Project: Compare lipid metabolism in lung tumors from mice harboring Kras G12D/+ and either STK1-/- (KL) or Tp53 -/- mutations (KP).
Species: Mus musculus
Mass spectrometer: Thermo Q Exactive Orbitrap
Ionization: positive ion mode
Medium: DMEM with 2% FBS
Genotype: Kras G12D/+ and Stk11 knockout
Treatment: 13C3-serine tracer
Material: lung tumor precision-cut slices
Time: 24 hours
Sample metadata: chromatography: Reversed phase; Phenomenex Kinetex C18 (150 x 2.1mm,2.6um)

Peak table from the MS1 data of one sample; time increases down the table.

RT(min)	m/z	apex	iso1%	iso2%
1.69	734.664	1.1e6	-	-
1.69	534.747	9.2e5	-	-
1.69	282.862	8.1e5	-	-
1.69	446.670	7.3e5	-	-
1.69	261.131	7.0e5	-	-
1.69	448.667	6.7e5	-	-
1.69	680.699	6.6e5	-	-
1.69	592.705	6.5e5	-	-
1.69	632.610	6.0e5	-	-
1.70	562.785	1.6e6	-	-
1.70	558.791	1.5e6	-	-
1.70	452.743	9.3e5	-	-
1.70	630.613	8.5e5	-	-
1.70	364.865	7.0e5	-	-
1.70	712.616	6.5e5	-	-
1.70	272.794	6.4e5	-	-
1.70	442.874	5.5e6	7	-
1.70	420.826	4.2e6	-	-
1.70	560.788	2.6e6	-	-
1.70	618.747	1.9e6	-	-
1.70	700.750	1.8e6	13	82
1.70	538.741	1.6e6	-	-
1.70	620.744	1.5e6	-	-
1.70	622.741	7.6e5	-	-
1.70	291.070	7.0e5	29	-
1.71	722.797	1.4e6	-	-
1.71	678.702	1.3e6	-	-
1.71	736.661	1.1e6	-	-
1.71	616.750	9.0e5	-	-
1.71	469.919	6.0e5	-	-
1.72	386.912	3.4e6	-	-
1.72	502.830	3.0e6	8	51
1.72	500.832	2.5e6	-	-
1.72	302.912	2.4e6	-	-
1.72	422.823	1.8e6	-	-
1.72	446.868	1.7e6	-	-
1.72	598.696	7.0e5	-	-
1.72	738.658	6.3e5	-	-
1.73	444.871	5.5e6	-	-
1.73	526.874	3.5e6	-	-
1.73	608.877	3.3e6	-	-
1.73	584.833	3.2e6	10	-
1.73	642.791	2.5e6	-	-
1.73	582.836	2.4e6	-	-
1.73	724.794	2.2e6	-	-
1.73	362.868	1.8e6	-	-
1.73	726.791	1.4e6	-	-
1.73	388.909	6.9e5	-	-
1.73	506.626	6.5e5	-	-
1.74	468.915	6.1e6	-	-
1.74	418.829	3.3e6	-	-
1.74	664.839	2.2e6	-	-
1.74	644.788	1.7e6	13	-
1.74	668.832	1.4e6	-	-
1.74	528.871	1.2e6	-	-
1.74	328.954	1.1e6	-	-
1.75	692.877	8.9e5	-	-
1.75	476.947	6.5e5	-	-
1.75	564.782	6.0e5	-	-
1.76	746.841	1.9e6	17	101
1.76	304.909	1.6e6	-	-
1.76	640.794	1.4e6	-	-
1.76	586.830	1.4e6	-	-
1.76	698.753	9.7e5	-	-
1.76	704.744	6.4e5	-	-
1.76	305.157	5.8e5	-	-
1.77	548.921	6.5e6	12	60
1.77	384.915	5.3e6	7	-
1.77	688.883	2.9e6	16	95
1.77	666.835	2.8e6	-	-
1.77	540.851	6.9e5	-	-
1.77	630.924	5.0e6	14	61
1.77	326.957	3.4e6	-	-
1.77	712.927	3.4e6	18	67
1.77	254.983	1.8e6	-	-
1.77	418.989	1.4e6	-	-
1.78	552.915	5.8e5	-	-
1.79	736.972	4.1e6	-	-
1.79	610.874	1.1e6	-	-
1.79	470.912	9.9e5	-	-
1.79	460.845	9.2e5	-	-
1.79	542.848	6.2e5	-	-
1.79	394.944	6.1e5	-	-
1.80	260.928	5.8e6	4	-
1.80	482.892	1.1e6	-	-
1.80	484.890	8.6e5	-	-
1.80	467.922	7.9e5	-	-
1.80	564.895	7.8e5	-	-
1.80	622.854	5.9e5	-	-
1.81	492.960	5.0e6	-	-
1.81	410.957	4.6e6	-	-
1.81	524.877	4.1e6	9	-
1.81	606.880	3.6e6	-	-
1.82	574.963	3.1e6	-	-
1.82	517.012	1.0e6	-	-
1.82	582.995	8.2e5	-	-
1.82	646.898	6.9e5	-	-
1.82	436.800	6.7e5	-	-
1.83	270.001	6.9e6	-	-
1.83	654.969	6.2e6	17	30
